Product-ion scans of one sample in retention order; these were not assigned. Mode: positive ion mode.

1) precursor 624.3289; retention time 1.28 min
m/z;Rel. Int.
104.1080;4
203.0056;2
337.2820;3
461.2057;33
483.2500;42
503.1900;17
507.2504;3
521.2204;4
542.3218;100
564.2443;5
564.2998;16
566.3255;4
589.4272;5
607.4583;4
624.3231;90

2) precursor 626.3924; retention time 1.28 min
m/z;Rel. Int.
104.1097;3
113.0967;3
184.0737;10
461.2045;10
463.2137;4
507.2480;4
544.3123;7
550.3270;4
564.2422;2
564.3079;10
566.2742;6
566.3218;4
568.3399;100
591.4481;3
626.4008;20

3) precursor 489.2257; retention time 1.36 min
m/z;Rel. Int.
59.0630;29
119.0858;2
120.0902;1
133.0651;1
209.1212;1
234.1210;1
249.1135;1
250.1107;1
310.1669;1
335.1747;1
369.1578;1
375.1112;2
416.2120;3
431.1725;6
433.1156;1
471.3451;1
472.2770;4
489.2272;100

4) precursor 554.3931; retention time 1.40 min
m/z;Rel. Int.
184.0737;41
413.2715;3
478.3294;4
496.3411;100
519.4034;2
554.3940;16

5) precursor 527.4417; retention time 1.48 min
m/z;Rel. Int.
59.0632;16
104.1081;4
113.0945;2
184.0708;6
240.0995;1
299.1198;2
341.1751;1
371.1927;3
455.1730;4
468.2576;1
478.3181;5
495.3253;3
510.3048;4
510.3197;6
510.3474;2
510.3984;2
510.4334;4
518.3112;2
527.4453;100

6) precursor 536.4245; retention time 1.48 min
m/z;Rel. Int.
104.1080;19
164.9554;8
239.1841;7
265.2244;6
279.2263;7
281.0493;5
281.1717;10
367.2699;11
389.3384;16
403.2937;7
403.3518;8
405.2990;11
465.3683;23
476.1829;8
476.2263;5
477.2226;84
483.3800;14
483.3977;6
501.3964;100
519.2228;6
519.3013;6
519.4045;66

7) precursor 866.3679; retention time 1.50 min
m/z;Rel. Int.
496.3440;9
518.3236;12
521.1440;9
594.1697;12
638.1583;100
656.1777;3
866.3674;97

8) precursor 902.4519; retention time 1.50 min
m/z;Rel. Int.
496.3420;2
518.3170;13
519.3268;2
616.1786;100
674.2332;29
763.4752;4
844.3891;3

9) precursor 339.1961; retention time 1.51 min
m/z;Rel. Int.
98.9756;4
105.0735;4
133.0641;46
158.9969;8
189.1262;100
219.0151;3
219.0541;3
321.2785;2
339.1985;14

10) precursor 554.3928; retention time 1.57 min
m/z;Rel. Int.
104.1074;3
184.0733;13
478.3301;8
496.3394;100
554.3931;13

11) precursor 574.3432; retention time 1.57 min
m/z;Rel. Int.
86.0988;1
119.0860;5
124.9998;1
144.1599;1
184.0728;31
185.1055;1
262.0509;3
281.2359;1
289.1443;1
421.2094;4
423.2181;6
431.1921;1
441.1478;2
482.7220;1
513.1943;3
519.3349;1
528.3314;1
534.2977;3
557.2946;12
557.3190;2
572.5307;2
574.3462;100

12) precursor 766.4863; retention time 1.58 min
m/z;Rel. Int.
104.1056;4
459.2502;27
460.2491;12
510.3553;2
518.3222;100
519.3246;44
520.3325;2
766.4937;29

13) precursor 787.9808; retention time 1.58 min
m/z;Rel. Int.
104.1011;10
459.2363;7
459.2620;14
496.3591;23
502.3643;23
518.3185;100
518.3360;23
534.3043;23
540.3214;31

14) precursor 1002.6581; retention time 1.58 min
m/z;Rel. Int.
459.2457;1
478.3200;1
496.3405;11
510.3575;1
518.3221;6
519.3321;1
534.2957;1
754.9959;1
991.6744;30
992.6734;2
1002.6593;100

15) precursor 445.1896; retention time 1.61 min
m/z;Rel. Int.
57.0722;1
147.0226;1
147.1160;2
159.0785;1
177.0677;1
205.0452;1
213.1638;1
215.1424;3
223.0516;12
241.0645;2
241.2006;1
243.1728;1
257.0397;2
271.2058;5
271.2253;1
279.1145;5
297.1281;2
333.0637;6
335.1759;5
389.1283;25
428.3074;1
445.1913;100

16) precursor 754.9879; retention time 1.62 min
m/z;Rel. Int.
104.1079;4
184.0737;8
459.2486;22
478.3319;6
496.3402;81
497.3444;5
518.3226;100
519.3245;5
754.9924;28

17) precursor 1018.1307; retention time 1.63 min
m/z;Rel. Int.
104.1078;1
184.0722;6
478.3301;2
496.3393;18
497.3425;3
504.3456;2
510.3550;1
518.3183;3
519.3250;1
522.3544;15
523.3596;4
544.3418;1
599.4314;1
625.4510;1
941.4972;1
955.5001;1
1018.1323;100

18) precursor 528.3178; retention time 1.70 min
m/z;Rel. Int.
86.0989;1
104.1071;6
131.0099;2
161.0170;3
173.1306;1
339.2892;7
345.2943;2
356.2962;2
387.2906;18
424.1394;2
425.2666;6
457.1836;1
457.2078;2
469.2897;57
478.3308;3
493.3906;1
498.7745;2
498.7945;2
504.3516;2
510.3001;13
511.4059;2
528.3170;100

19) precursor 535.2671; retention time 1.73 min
m/z;Rel. Int.
59.0631;15
104.1066;1
183.0469;1
255.1564;1
256.9685;1
307.1087;1
327.2946;1
378.0903;1
435.1746;2
464.3759;1
475.2991;1
476.2149;1
477.2129;1
517.3970;1
518.2185;1
518.2675;1
518.4015;2
535.2717;100

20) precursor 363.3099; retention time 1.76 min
m/z;Rel. Int.
89.0650;11
133.0842;16
139.0440;7
177.1124;10
195.1209;100
221.1141;8
242.9383;3
242.9845;9
251.0468;68
280.1965;47
303.0056;3
303.2231;39
313.1474;3
345.2907;14

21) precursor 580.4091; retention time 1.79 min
m/z;Rel. Int.
104.1073;2
184.0730;11
504.3419;7
522.3560;100
580.4057;18

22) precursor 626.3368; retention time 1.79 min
m/z;Rel. Int.
104.1043;4
113.0980;9
184.0749;4
262.0775;3
293.2072;3
295.2237;2
339.2882;3
344.2117;2
346.0249;6
415.3596;3
463.2192;31
485.2600;49
544.3364;100
566.2925;3
566.3138;7
566.3353;4
573.4531;4
591.4612;10
609.2424;3
609.4555;2
609.4840;5
626.3375;89

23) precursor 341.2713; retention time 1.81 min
m/z;Rel. Int.
88.1103;7
91.0566;12
152.0650;14
165.0663;12
167.0825;10
173.0811;6
209.0766;9
215.0320;10
228.0899;33
229.0419;31
247.0473;7
257.1050;13
265.0605;8
281.1799;100
281.2642;21
323.2658;8
324.1419;8

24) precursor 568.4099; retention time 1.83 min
m/z;Rel. Int.
184.0734;16
492.3478;6
510.3558;100
568.4068;14

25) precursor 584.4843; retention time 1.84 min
m/z;Rel. Int.
104.1083;14
184.0768;9
251.2012;21
303.2284;22
304.2334;18
391.3587;16
405.3567;11
407.3167;25
443.2575;14
479.3340;16
492.2769;12
497.2582;12
497.2794;24
497.3558;18
502.3272;18
511.3386;23
524.2541;13
531.4424;70
549.4496;100
566.3925;9
567.4370;15
567.4650;47

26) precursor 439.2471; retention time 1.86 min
m/z;Rel. Int.
133.0647;2
135.0803;5
207.1007;4
263.1289;4
319.1943;100
320.1979;2
379.2162;14
439.2467;41

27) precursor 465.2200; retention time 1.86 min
m/z;Rel. Int.
119.0866;10
145.1011;3
165.0475;5
167.0599;8
197.0726;7
213.0520;6
220.1250;36
223.1475;6
223.1617;4
235.1473;100
237.1638;26
259.0109;9
281.1093;9
299.1144;5
313.1366;17
331.1470;61
405.1954;8
430.3399;9
448.1199;5
448.3320;4
448.3580;6
465.2169;37

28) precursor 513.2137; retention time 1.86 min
m/z;Rel. Int.
184.0725;4
185.0750;3
457.1500;100
495.3556;3
513.2120;36

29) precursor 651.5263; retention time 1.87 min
m/z;Rel. Int.
59.0624;7
143.1536;2
163.1115;3
184.0724;7
185.0702;1
185.0817;1
219.1777;1
321.0200;2
325.2163;1
371.1917;1
377.0886;2
475.2734;1
524.2309;2
539.2031;3
564.4174;2
591.1769;2
595.2565;9
616.2818;3
633.4120;1
634.3591;1
651.5305;100

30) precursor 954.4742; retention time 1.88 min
m/z;Rel. Int.
532.3406;10
616.1751;100
674.2260;31
850.5366;2
954.4669;16

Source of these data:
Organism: Homo sapiens
Material: plasma
Treatment: rest
Clinical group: healthy control
Method: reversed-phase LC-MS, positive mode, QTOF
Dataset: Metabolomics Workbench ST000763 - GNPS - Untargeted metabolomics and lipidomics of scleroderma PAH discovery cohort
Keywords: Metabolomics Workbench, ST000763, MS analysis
